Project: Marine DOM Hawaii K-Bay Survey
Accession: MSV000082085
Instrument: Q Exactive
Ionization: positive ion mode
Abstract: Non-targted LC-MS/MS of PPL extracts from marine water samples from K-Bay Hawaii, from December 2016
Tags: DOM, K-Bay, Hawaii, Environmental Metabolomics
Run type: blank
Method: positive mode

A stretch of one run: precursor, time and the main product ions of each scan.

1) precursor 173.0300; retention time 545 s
173.030   3
151.018   4
150.014   100
145.035   2
132.004   19
123.023   1
122.019   63
104.009   2
99.003   12
97.008   2
80.993   1

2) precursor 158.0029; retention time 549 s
158.003   2
148.018   4
146.961   2
135.945   1
130.008   2
128.951   2
126.006   2
125.002   100
120.023   1
106.992   41
102.091   1
97.008   41
90.977   1
78.997   9

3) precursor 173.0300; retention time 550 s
173.030   4
151.018   4
150.014   100
145.035   2
132.003   20
123.023   2
122.019   61
104.008   2
99.003   12
97.008   2
80.993   1

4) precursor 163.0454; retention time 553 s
163.046   50
141.024   11
140.982   1
140.030   100
139.982   27
138.034   8
136.086   1
122.019   6
118.035   5
116.966   15
105.034   2
100.024   23
80.945   5
78.038   1

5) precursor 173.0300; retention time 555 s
173.030   4
151.018   4
150.014   100
145.035   2
132.003   19
123.023   2
122.019   61
104.009   2
99.003   12
97.008   2
80.993   1

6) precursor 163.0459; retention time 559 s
163.046   53
147.091   2
145.065   2
141.035   2
141.025   11
140.982   1
140.030   100
139.982   24
138.034   7
123.040   1
122.019   5
118.035   7
116.966   13
105.033   2
100.024   27
97.007   2
82.014   2
80.945   3

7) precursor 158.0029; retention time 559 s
158.003   2
148.018   4
146.961   1
130.008   2
128.951   2
126.006   2
125.002   100
120.024   1
106.992   40
102.091   2
97.008   41
90.977   2
78.997   9

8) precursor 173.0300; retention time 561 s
173.030   3
151.018   4
150.014   100
145.035   2
132.003   20
123.023   2
122.019   61
104.009   2
99.003   12
97.008   2
80.993   1

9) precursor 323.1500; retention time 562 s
323.146   100
251.125   15
244.948   4
87.044   28

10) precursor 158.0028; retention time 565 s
158.003   2
148.018   4
146.961   1
130.008   2
128.950   1
126.006   2
125.002   100
120.023   2
106.992   39
102.091   2
97.008   41
90.977   2
78.997   8

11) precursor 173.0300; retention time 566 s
173.030   3
151.018   4
150.014   100
145.035   2
132.003   20
123.023   2
122.019   63
104.008   2
99.003   12
97.008   2
80.993   1

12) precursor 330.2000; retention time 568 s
240.060   4
220.933   7
208.127   6
207.124   100
197.253   5
171.013   7
166.098   20
165.114   61
148.087   16
124.087   47
98.984   30
90.977   25

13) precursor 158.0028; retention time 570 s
158.003   2
148.018   4
146.961   1
130.008   2
128.951   2
126.006   2
125.003   100
120.024   2
106.992   40
102.091   3
97.008   41
90.977   3
78.997   9

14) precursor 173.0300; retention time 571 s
173.030   4
151.018   4
150.014   100
145.035   2
132.004   20
123.023   2
122.019   62
104.009   2
99.003   11
97.008   2
80.993   1

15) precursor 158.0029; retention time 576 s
158.003   1
148.018   4
146.961   1
130.008   2
128.951   1
126.006   2
125.002   100
120.024   2
106.992   39
102.091   3
97.008   40
90.977   4
78.997   8

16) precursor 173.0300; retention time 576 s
173.030   4
151.018   4
150.014   100
145.035   2
132.004   19
123.023   2
122.019   63
104.009   2
99.003   12
97.008   3
80.993   1

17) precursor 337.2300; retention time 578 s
337.234   100
296.150   10
289.087   3
270.920   3
268.923   3
197.135   2
149.071   3
145.986   2
139.966   2
127.037   6
113.108   2
99.136   2
90.976   3
80.948   2

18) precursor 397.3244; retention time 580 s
397.324   36
386.416   4
380.315   47
379.314   100
329.934   4
297.868   4
119.086   4
76.011   4

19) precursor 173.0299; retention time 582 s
173.030   4
151.018   4
150.014   100
145.035   2
132.004   19
123.023   2
122.019   61
104.009   2
99.003   12
97.008   3
80.993   1

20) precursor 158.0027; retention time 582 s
158.003   2
148.018   3
146.962   1
130.008   2
128.950   2
126.006   2
125.003   100
120.024   2
106.992   39
102.091   4
97.008   41
90.977   6
78.997   8

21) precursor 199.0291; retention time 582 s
177.017   2
176.013   30
159.007   3
158.961   2
158.154   2
158.003   45
153.956   2
148.019   4
146.961   5
135.945   2
130.008   2
128.951   6
125.003   100
106.992   44
100.076   2
97.008   16
90.977   2
78.997   4

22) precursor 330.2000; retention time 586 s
214.978   4
208.127   7
207.124   100
171.014   16
166.097   20
165.114   71
148.087   9
124.087   75
98.984   9
90.977   7
83.060   5

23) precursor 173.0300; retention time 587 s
173.030   4
151.018   4
150.014   100
145.035   2
132.004   21
123.023   2
122.019   65
104.008   2
99.003   12
97.008   3
80.993   1

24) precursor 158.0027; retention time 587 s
158.003   2
148.018   4
146.961   1
130.008   2
128.951   1
126.006   2
125.002   100
120.024   1
117.959   1
106.992   39
102.091   6
97.008   43
90.977   9
78.997   9

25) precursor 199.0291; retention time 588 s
177.017   2
176.013   28
159.007   2
158.962   2
158.154   3
158.003   47
148.018   4
146.961   4
135.945   2
130.008   2
128.951   5
126.006   2
125.003   100
106.992   44
100.076   2
97.008   15
90.977   3
78.997   4

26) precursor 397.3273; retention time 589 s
397.322   25
380.316   45
379.314   100
125.029   3

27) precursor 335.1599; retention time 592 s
335.160   100
226.952   4
213.113   5
206.163   3
198.957   6
158.964   12
134.033   3
90.977   16

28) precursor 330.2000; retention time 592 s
287.841   4
241.192   4
223.912   4
208.127   7
207.124   100
171.014   22
166.098   20
165.113   57
155.019   5
153.052   7
148.087   5
125.090   6
124.087   67
116.070   12
98.984   6
97.101   3
90.977   7
83.060   4

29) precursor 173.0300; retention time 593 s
173.030   4
151.018   4
150.014   100
145.035   2
133.007   1
132.003   20
123.023   2
122.019   61
104.008   2
99.003   12
97.008   2
80.993   1

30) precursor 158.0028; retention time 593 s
158.003   2
148.019   4
146.961   2
130.008   2
128.951   2
126.006   1
125.003   100
120.023   2
117.959   2
106.992   41
102.091   7
97.008   41
90.977   12
78.997   8

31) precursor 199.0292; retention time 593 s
177.017   2
176.013   30
170.178   2
159.007   3
158.154   4
158.003   46
148.018   3
146.961   5
135.945   2
130.008   2
128.951   7
125.002   100
117.960   2
106.992   44
100.076   3
97.008   17
90.977   4
78.997   4

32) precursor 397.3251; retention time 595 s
397.324   36
380.317   48
379.314   100
357.147   3
354.424   2
286.904   3
237.848   2
160.055   2
146.905   2
145.043   2
139.096   2
130.961   2
106.919   2
104.073   2
90.977   2

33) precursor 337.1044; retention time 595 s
337.104   100
326.805   1
303.705   1
299.061   3
296.178   1
296.150   4
194.216   1
184.888   1
150.904   1

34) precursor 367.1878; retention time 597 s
367.188   100
340.488   5
214.243   5
202.639   6

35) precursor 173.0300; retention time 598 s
173.030   4
151.018   5
150.014   100
145.035   2
132.004   19
123.023   1
122.019   62
104.008   2
99.003   12
97.008   2
80.993   1

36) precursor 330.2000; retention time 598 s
294.976   4
277.215   4
239.114   3
208.127   17
207.124   100
171.014   21
166.117   3
166.097   27
165.114   59
153.052   4
148.087   5
124.087   84
107.060   3
98.984   4
95.085   4
90.977   14
83.060   7

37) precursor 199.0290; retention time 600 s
176.013   30
170.178   3
159.007   2
158.154   7
158.003   47
148.019   4
146.961   4
141.139   2
135.945   2
130.008   2
128.951   5
125.003   100
117.959   4
106.992   45
100.076   4
97.008   16
90.977   6
78.997   4

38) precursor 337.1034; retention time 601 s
337.104   100
321.262   23
296.150   36
248.003   5
238.910   5
236.075   6
184.889   19
158.901   5
154.995   5
133.086   9
123.081   5
102.855   5
90.977   6
89.060   22

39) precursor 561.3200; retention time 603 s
561.324   100
515.315   19
453.710   4
358.150   5
357.148   9
304.737   4
288.921   5
220.934   4

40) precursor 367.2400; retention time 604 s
367.245   100
281.186   1
270.922   2
225.741   1
171.841   1
157.182   1
90.977   1
83.101   1
81.063   1

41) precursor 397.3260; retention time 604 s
397.324   20
380.317   46
379.314   100
379.064   2
357.147   49
300.206   2
145.042   2
133.086   2
117.092   2
89.060   4

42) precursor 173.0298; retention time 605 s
173.030   4
151.018   4
150.014   100
145.035   2
133.006   1
132.004   19
123.023   1
122.019   56
104.009   2
100.112   1
99.003   11
97.008   2
80.993   1

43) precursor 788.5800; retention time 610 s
628.454   5
563.462   25
464.247   5
447.349   8
353.980   5
233.175   10
175.987   5
175.133   28
158.965   5
117.091   84
116.078   9
115.075   100
97.065   20
90.976   5
87.044   6

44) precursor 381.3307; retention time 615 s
381.330   100
365.298   4
364.323   1
363.318   6
347.289   1
312.927   1
294.836   1
283.166   1
192.090   1
184.889   1
146.045   1
145.043   19
131.027   4
130.047   1
129.048   17
95.016   1
89.964   1
87.044   12

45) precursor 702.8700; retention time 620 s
431.056   2
430.915   2
362.927   26
357.053   2
326.005   2
300.014   2
294.939   6
227.955   4
226.952   100
183.115   2
158.964   55
90.977   40
87.044   2

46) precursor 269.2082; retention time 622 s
269.209   100
251.199   4
228.233   2
184.889   3
139.112   2
135.117   2
132.987   1
121.101   4
119.870   2
109.101   2
97.101   2
95.085   2
90.977   2
83.086   2
81.070   2

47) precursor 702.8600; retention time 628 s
430.913   4
371.167   1
362.927   19
294.938   6
227.954   2
226.952   100
184.074   2
158.964   48
90.977   36

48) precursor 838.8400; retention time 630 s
642.208   2
483.007   2
430.915   26
362.926   35
314.076   2
294.939   6
227.955   2
226.952   100
192.976   2
179.093   2
158.964   44
137.100   2
91.927   2
90.977   29

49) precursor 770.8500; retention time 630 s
740.498   1
668.611   2
623.895   1
493.128   2
430.914   9
402.818   1
363.930   2
362.926   26
294.937   3
227.955   7
226.952   100
158.964   51
90.977   44

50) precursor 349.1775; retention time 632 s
349.178   100
309.179   3
96.107   2
90.977   12

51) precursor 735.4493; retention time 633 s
735.450   100
690.448   8
689.441   13
643.437   1
632.402   2
631.405   4
249.821   1
226.952   5
199.792   1
183.063   1
158.964   3
121.089   1
90.977   3

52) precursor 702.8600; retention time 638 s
430.913   5
363.929   1
362.927   21
294.938   5
227.955   4
226.952   100
158.964   47
90.977   35
87.044   3

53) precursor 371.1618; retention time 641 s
371.163   100
337.274   1
298.812   2
283.263   3
228.130   3
184.890   4
165.090   1
150.170   1
133.086   3
124.087   2
122.068   2
121.065   3
109.101   3
95.085   3
90.977   2
89.060   2
83.085   2
81.070   2

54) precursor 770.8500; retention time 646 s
430.914   12
362.926   23
294.939   5
227.955   4
226.951   100
163.040   1
158.964   48
90.977   39

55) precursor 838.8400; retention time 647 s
498.902   2
462.652   1
430.914   26
363.931   2
362.926   28
358.117   1
294.939   4
272.755   1
227.955   4
226.952   100
220.071   1
158.964   37
129.127   1
90.977   31
87.044   5

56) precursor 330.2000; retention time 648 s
307.211   6
239.113   8
230.140   3
223.120   2
208.127   19
207.124   100
190.096   2
171.014   14
166.117   6
166.097   23
165.113   64
155.019   2
148.087   14
125.090   7
125.071   3
124.087   81
89.060   2
83.061   10

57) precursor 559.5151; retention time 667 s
559.517   100
539.640   1
357.146   2
303.194   1
162.998   1
90.977   1
82.945   1

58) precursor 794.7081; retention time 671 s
794.711   100
657.533   1
550.933   1
514.442   18
513.439   49
226.952   1
216.179   1
115.850   1
114.944   1
90.977   1

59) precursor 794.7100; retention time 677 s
794.710   100
652.865   1
514.439   14
513.438   39
389.303   1
377.854   1
275.002   2
226.951   7
216.923   3
158.964   2
107.967   1
90.977   2

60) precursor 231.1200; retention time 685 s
231.123   100
191.029   2
190.096   22
189.113   6
174.127   3
162.998   21
150.066   95
149.082   5
149.070   20
148.087   33
124.086   3
107.060   16
105.003   3
104.008   19
90.977   12
87.977   12
83.061   39
82.065   2
